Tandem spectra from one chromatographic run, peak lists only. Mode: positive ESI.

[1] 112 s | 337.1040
337.1046 ... 100
188.1550 ... 42
145.0141 ... 31
331.2157 ... 31
203.0562 ... 30
307.1396 ... 30
247.1106 ... 26
298.8526 ... 26
334.0690 ... 26
321.7076 ... 24
151.1072 ... 21
317.0976 ... 21
129.0448 ... 21
333.8362 ... 20
247.1544 ... 19
321.2187 ... 19
293.9491 ... 18
242.0773 ... 17

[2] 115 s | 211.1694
173.1268 ... 100
211.1676 ... 98
209.1967 ... 91
121.0662 ... 89
153.0584 ... 89
158.1254 ... 89
125.9880 ... 80
209.1067 ... 76
177.0509 ... 74
149.0552 ... 70
191.1397 ... 61
123.0121 ... 54
151.1095 ... 48

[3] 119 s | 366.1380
224.8997 ... 100
279.1626 ... 95
322.8545 ... 86
274.9552 ... 84
327.1675 ... 77
347.0266 ... 77
212.1088 ... 70
303.1274 ... 70
366.1346 ... 68
350.2673 ... 61
281.1047 ... 34
253.0467 ... 27

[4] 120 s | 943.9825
651.3331 ... 100
691.8341 ... 85
762.9058 ... 85
750.8974 ... 67
425.7959 ... 65
825.0109 ... 60
142.0027 ... 58
736.7946 ... 58
892.7426 ... 55
171.0668 ... 52
838.7481 ... 50
522.9315 ... 48
730.8207 ... 42
831.9716 ... 30
880.7761 ... 30
591.1214 ... 28
224.8042 ... 10
682.1050 ... 10

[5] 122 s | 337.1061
337.1057 ... 100
214.1803 ... 25
291.0518 ... 25
260.9561 ... 23
196.0078 ... 23
235.9903 ... 21
120.9895 ... 20
318.9747 ... 19
320.2920 ... 17
245.0278 ... 16
307.1357 ... 16
251.9394 ... 15
187.0289 ... 12
192.1039 ... 6

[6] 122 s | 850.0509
807.9977 ... 100
623.7885 ... 36
629.8130 ... 32
614.9122 ... 29
631.3974 ... 28
609.1462 ... 26
577.1752 ... 25
847.3925 ... 24
850.0461 ... 23
622.8692 ... 22
847.1086 ... 21
536.7897 ... 19
796.8866 ... 16
604.8506 ... 13

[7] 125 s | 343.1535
163.0780 ... 100
136.1257 ... 27
270.1478 ... 27
132.0418 ... 26
141.9528 ... 25
180.0455 ... 23
94.9807 ... 22
239.0893 ... 22
164.0770 ... 22
241.0809 ... 22
134.9462 ... 21
200.8498 ... 20
303.2832 ... 20
307.9946 ... 20
281.8893 ... 19
285.2779 ... 19
301.1345 ... 19
341.2884 ... 19
341.2356 ... 18
105.0338 ... 18
297.0658 ... 15
281.0879 ... 14
295.1991 ... 13
325.1759 ... 11
327.0917 ... 11
331.2154 ... 9
227.8883 ... 7
196.8447 ... 6

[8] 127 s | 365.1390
365.1349 ... 100
218.0368 ... 17
348.9980 ... 15
293.1339 ... 14
331.1684 ... 14
175.0965 ... 14
259.8931 ... 13
88.0662 ... 13
347.3231 ... 13
363.2135 ... 12
363.2517 ... 12
130.9942 ... 10
194.9477 ... 10
151.0948 ... 10
188.9146 ... 9
251.1631 ... 9
288.9337 ... 8
319.1350 ... 8
281.9294 ... 7
340.1826 ... 7
254.2448 ... 4

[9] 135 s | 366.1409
289.2922 ... 100
366.1397 ... 78
329.0165 ... 72
327.0879 ... 58
307.0485 ... 52
309.3267 ... 52
249.0571 ... 46
362.0118 ... 43
245.1181 ... 40
281.9995 ... 37
349.2172 ... 26
315.1861 ... 11

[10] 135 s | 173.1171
116.9776 ... 100
113.1073 ... 88
157.9927 ... 85
121.0596 ... 83
99.0404 ... 76
132.0052 ... 76
135.9376 ... 66

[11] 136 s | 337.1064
337.1070 ... 100
334.9276 ... 20
244.1096 ... 18
233.0824 ... 18
242.8425 ... 16
116.9668 ... 15
140.9750 ... 15
242.1575 ... 14
270.9760 ... 14
290.9127 ... 14
249.2645 ... 12
177.0058 ... 12
129.9801 ... 10
146.0728 ... 8
242.7401 ... 6

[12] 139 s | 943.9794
865.7304 ... 100
834.7404 ... 71
403.9743 ... 61
531.3348 ... 59
683.0249 ... 53
859.1080 ... 53
814.9339 ... 51
624.6641 ... 47
778.7590 ... 26
473.2447 ... 10

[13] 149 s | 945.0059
171.0537 ... 100
662.9609 ... 98
672.2950 ... 95
445.5110 ... 93
593.7228 ... 84
519.5506 ... 81
836.0524 ... 72
514.1930 ... 67
767.9110 ... 63
866.8732 ... 58
797.3820 ... 53
643.7308 ... 35
572.7875 ... 12

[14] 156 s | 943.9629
756.4919 ... 100
688.3146 ... 85
862.6465 ... 81
847.8795 ... 75
872.0605 ... 75
517.2662 ... 68
632.7435 ... 64
773.6848 ... 55
858.7576 ... 36
848.0012 ... 34
940.6882 ... 9

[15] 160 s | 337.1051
337.1047 ... 100
270.1938 ... 24
107.0129 ... 22
233.0827 ... 21
310.8341 ... 20
235.0285 ... 19
265.1238 ... 18
313.9439 ... 18
263.0473 ... 17
319.2794 ... 16
316.3749 ... 16
307.7364 ... 15
155.9307 ... 14
229.0798 ... 14
255.1120 ... 13
257.9109 ... 13
331.1396 ... 13
293.1511 ... 12
277.9037 ... 12
300.8654 ... 9
333.1637 ... 9
277.2140 ... 8
294.1470 ... 7

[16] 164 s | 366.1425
366.1393 ... 100
280.9314 ... 49
305.2382 ... 45
364.3186 ... 42
363.3202 ... 39
300.0272 ... 35
349.8876 ... 34
285.1472 ... 29
364.2579 ... 28
324.2402 ... 23
305.3251 ... 12

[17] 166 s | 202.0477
183.1065 ... 100
167.9159 ... 88
75.9027 ... 81
167.0993 ... 79
126.0551 ... 77
176.9609 ... 71
185.9907 ... 65
166.9629 ... 62
185.9690 ... 60
132.0030 ... 33

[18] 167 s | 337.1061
337.1045 ... 100
201.0925 ... 17
213.0780 ... 15
235.1383 ... 13
281.0213 ... 12
224.9086 ... 12
335.2558 ... 12
265.0978 ... 12
233.0766 ... 11
300.8584 ... 11
316.1341 ... 11
165.0192 ... 11
322.1717 ... 11
335.1174 ... 11
134.9972 ... 10
187.0073 ... 10
335.1830 ... 10
238.1234 ... 10
297.0900 ... 10
233.2832 ... 9
219.0962 ... 9
135.0457 ... 8
286.0551 ... 8
331.7592 ... 8
334.7495 ... 4
331.1758 ... 3

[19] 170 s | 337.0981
315.7201 ... 100
266.0903 ... 90
191.1948 ... 81
191.0215 ... 78
272.9883 ... 76
282.0966 ... 73
267.9442 ... 68
197.0375 ... 63
314.9885 ... 63
305.0118 ... 59
151.0410 ... 56
279.1259 ... 56
156.9463 ... 54
277.2204 ... 53
335.3250 ... 34
187.8247 ... 32
135.0688 ... 27

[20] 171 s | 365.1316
365.1342 ... 100
123.0278 ... 19
299.1970 ... 17
174.9915 ... 16
201.9772 ... 15
317.9880 ... 14
333.7928 ... 14
225.0880 ... 12
361.2026 ... 12
331.3898 ... 11
319.1284 ... 11
348.3221 ... 10
246.1637 ... 10
273.1432 ... 8
271.9866 ... 6
342.1536 ... 5
301.1281 ... 3

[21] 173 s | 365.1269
274.1341 ... 100
313.3905 ... 76
247.0887 ... 72
343.1628 ... 69
242.0246 ... 58
330.9477 ... 54
363.2290 ... 54
179.0668 ... 52
248.9977 ... 51
282.0165 ... 49
346.1225 ... 49
361.9518 ... 48
220.9592 ... 46
281.1382 ... 46
357.1399 ... 46
284.8648 ... 44
308.1939 ... 44
172.1097 ... 41
362.0161 ... 41
292.8922 ... 37
342.1644 ... 34
194.1677 ... 31

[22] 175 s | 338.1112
329.4102 ... 100
256.0855 ... 93
180.1069 ... 90
320.2950 ... 90
303.1964 ... 86
275.2751 ... 78
319.9211 ... 78
278.2087 ... 73
295.2161 ... 73
320.0706 ... 63
333.9048 ... 59
318.2324 ... 58
298.9968 ... 53
114.0852 ... 47
297.1377 ... 37
248.3101 ... 24

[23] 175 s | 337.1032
337.1049 ... 100
224.0853 ... 33
151.0972 ... 31
192.9656 ... 31
335.2154 ... 24
197.1771 ... 23
156.8589 ... 22
218.8987 ... 20
173.9736 ... 18
167.7919 ... 17
215.0609 ... 16
145.9477 ... 10
243.0875 ... 7
257.0546 ... 7
200.8835 ... 7
299.9611 ... 6
218.8456 ... 3

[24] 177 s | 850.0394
807.9885 ... 100
829.4185 ... 43
378.6999 ... 35
456.1689 ... 31
428.8610 ... 25
808.9916 ... 25
714.8102 ... 23
850.0353 ... 22
502.9805 ... 22
770.9197 ... 22
214.0582 ... 21
760.2086 ... 20
758.8427 ... 19
771.1960 ... 19
534.9472 ... 18
805.2245 ... 16
712.8426 ... 15
529.6525 ... 14
548.8560 ... 14
561.9332 ... 14
738.8758 ... 14
173.0169 ... 13
692.3051 ... 13
444.8599 ... 11
235.0100 ... 8
809.1036 ... 6

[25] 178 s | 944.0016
402.1083 ... 100
413.2520 ... 100
338.9539 ... 96
712.8531 ... 94
469.2179 ... 90
857.9417 ... 82
449.9792 ... 76
709.7795 ... 74
862.3313 ... 70
638.1525 ... 64
797.7301 ... 64
354.8825 ... 56
623.2422 ... 54
702.6285 ... 50
810.6158 ... 50
831.3511 ... 50
772.7664 ... 46
906.5203 ... 36
850.2403 ... 34
512.8217 ... 32
929.5809 ... 26
657.1568 ... 14

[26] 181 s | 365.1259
225.0400 ... 100
349.0428 ... 100
305.2519 ... 85
176.0223 ... 81
209.1250 ... 76
229.0859 ... 76
184.9364 ... 73
204.0842 ... 68
321.0046 ... 68
201.1632 ... 66
347.3159 ... 61
307.0071 ... 39
346.2892 ... 39
265.9931 ... 29
322.1682 ... 15

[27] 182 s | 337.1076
337.1055 ... 100
184.1010 ... 20
290.2516 ... 20
103.0417 ... 18
209.1221 ... 18
240.1334 ... 17
262.1443 ... 17
278.2191 ... 17
153.0832 ... 15
284.0357 ... 15
293.9560 ... 15
324.2760 ... 15
261.0208 ... 15
335.2551 ... 15
281.1783 ... 14
327.1892 ... 13
196.8673 ... 13
137.9432 ... 12
244.9971 ... 12
335.3362 ... 6
132.1655 ... 5
276.2407 ... 5

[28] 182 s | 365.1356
365.1352 ... 100
286.7661 ... 31
112.9636 ... 25
290.2685 ... 25
281.7393 ... 24
299.2141 ... 24
306.9479 ... 18
144.9614 ... 17
299.1280 ... 16
317.1685 ... 16
329.1363 ... 15
363.2215 ... 15
261.0208 ... 14
308.2534 ... 14
224.1781 ... 13
147.1744 ... 13
291.7863 ... 11
212.2219 ... 9
322.1719 ... 6
314.3745 ... 3

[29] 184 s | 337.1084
240.9513 ... 100
272.9028 ... 88
294.8916 ... 86
297.1757 ... 79
248.0563 ... 76
245.2587 ... 74
251.0622 ... 74
119.9629 ... 71
293.1272 ... 71
335.2485 ... 71
111.0152 ... 69
275.0938 ... 69
335.1830 ... 69
255.0929 ... 66
255.1279 ... 66
279.1792 ... 62
149.9691 ... 55
151.9745 ... 41
334.9388 ... 33
253.0656 ... 29

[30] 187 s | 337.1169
289.9599 ... 100
244.8288 ... 98
277.0086 ... 88
133.8411 ... 86
151.9991 ... 86
141.0839 ... 84
319.8467 ... 71
279.0829 ... 67
307.1815 ... 61
161.9932 ... 57
291.1100 ... 53
335.1940 ... 51
297.0626 ... 49
233.0797 ... 47
263.1506 ... 27

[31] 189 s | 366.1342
288.9909 ... 100
309.0465 ... 89
362.0950 ... 85
97.9894 ... 79
317.2068 ... 76
167.0785 ... 71
145.0258 ... 70
150.8379 ... 67
347.0297 ... 67
247.2666 ... 65
291.1502 ... 64
262.1856 ... 62
357.2295 ... 61
131.9457 ... 56
243.0967 ... 56
320.6868 ... 56
329.1356 ... 53
339.2174 ... 53
152.0798 ... 48
164.1483 ... 45
361.2320 ... 44
301.9879 ... 41
232.0958 ... 38
271.3396 ... 35
349.9688 ... 30
308.0152 ... 20

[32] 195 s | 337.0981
276.1547 ... 100
233.9842 ... 96
279.1561 ... 92
228.0599 ... 90
180.1366 ... 84
221.0037 ... 84
265.1369 ... 82
335.1358 ... 82
242.0247 ... 78
195.1008 ... 65
127.1413 ... 63
236.8721 ... 63
247.0700 ... 51
216.9129 ... 49
334.3056 ... 33
335.0047 ... 33
263.0862 ... 24
253.2717 ... 22
335.1796 ... 18

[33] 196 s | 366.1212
170.0765 ... 100
340.2307 ... 91
243.1066 ... 85
331.9624 ... 79
177.8359 ... 74
309.2082 ... 66
203.1300 ... 62
327.2037 ... 62
131.0695 ... 53
305.1304 ... 49
346.7080 ... 49
314.1874 ... 47
111.0740 ... 43

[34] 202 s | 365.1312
204.0327 ... 100
128.0043 ... 98
260.8628 ... 98
225.1263 ... 96
223.7517 ... 85
326.1598 ... 83
271.0217 ... 79
363.0729 ... 77
148.9955 ... 75
105.0269 ... 71
303.1374 ... 71
347.2894 ... 69
270.8907 ... 67
156.9436 ... 60
259.7421 ... 48
356.0981 ... 42
214.8508 ... 27
305.0776 ... 23

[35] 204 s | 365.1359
365.1364 ... 100
308.2354 ... 14
232.9882 ... 11
217.0737 ... 11
270.3406 ... 10
336.9376 ... 10
342.1712 ... 10
328.6917 ... 9
186.8547 ... 9
205.0489 ... 9
188.9254 ... 9
212.8309 ... 9
126.0907 ... 8
258.2910 ... 8
363.1715 ... 8
179.0053 ... 8
227.1016 ... 8
165.0267 ... 8
341.2330 ... 8
254.0669 ... 7
361.3115 ... 6
340.0171 ... 6
291.9218 ... 5
314.9140 ... 5
346.9668 ... 4
314.8752 ... 3

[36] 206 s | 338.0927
317.0901 ... 100
279.0294 ... 98
165.9357 ... 88
173.1058 ... 84
273.1724 ... 84
207.9693 ... 74
322.3394 ... 68
183.0437 ... 64
247.0509 ... 64
319.0211 ... 58
235.8253 ... 20
246.8383 ... 20

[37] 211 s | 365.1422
291.1267 ... 100
280.7209 ... 91
243.1022 ... 85
295.0623 ... 76
347.0707 ... 67
150.9382 ... 64
363.2589 ... 64
330.2019 ... 62
313.9965 ... 57
341.2368 ... 57
251.1156 ... 53
253.0623 ... 53
243.1683 ... 52
363.1830 ... 48
135.0549 ... 47
209.8392 ... 40
348.3549 ... 34

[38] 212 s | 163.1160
151.0641 ... 100
139.9846 ... 92
123.9675 ... 90
125.9856 ... 87
91.0040 ... 85
140.0618 ... 85
132.9604 ... 83
144.8437 ... 69
131.0532 ... 65
145.1037 ... 63
140.9820 ... 58
143.9205 ... 33
148.9396 ... 25

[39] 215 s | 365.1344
365.1338 ... 100
339.2358 ... 13
249.0633 ... 13
148.8911 ... 12
252.8944 ... 11
295.0861 ... 10
210.9621 ... 10
342.0056 ... 10
319.1312 ... 9
317.1892 ... 9
247.0571 ... 8
277.0777 ... 8
161.0191 ... 8
193.9705 ... 8
177.9975 ... 7
205.0860 ... 7
218.1219 ... 7
325.1900 ... 7
194.0038 ... 6
359.2790 ... 6
280.0242 ... 6
341.1815 ... 6
340.1860 ... 5
204.1038 ... 5
205.1344 ... 5
290.8481 ... 5
279.0957 ... 2

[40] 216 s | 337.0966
129.0062 ... 100
236.9668 ... 84
294.0820 ... 81
335.1792 ... 79
335.1500 ... 65
232.9792 ... 54
335.2994 ... 54
331.2082 ... 53
242.1050 ... 25
314.2153 ... 23
246.9306 ... 9

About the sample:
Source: Homo sapiens
MS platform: maXis
Sample: material: skin swab
Study: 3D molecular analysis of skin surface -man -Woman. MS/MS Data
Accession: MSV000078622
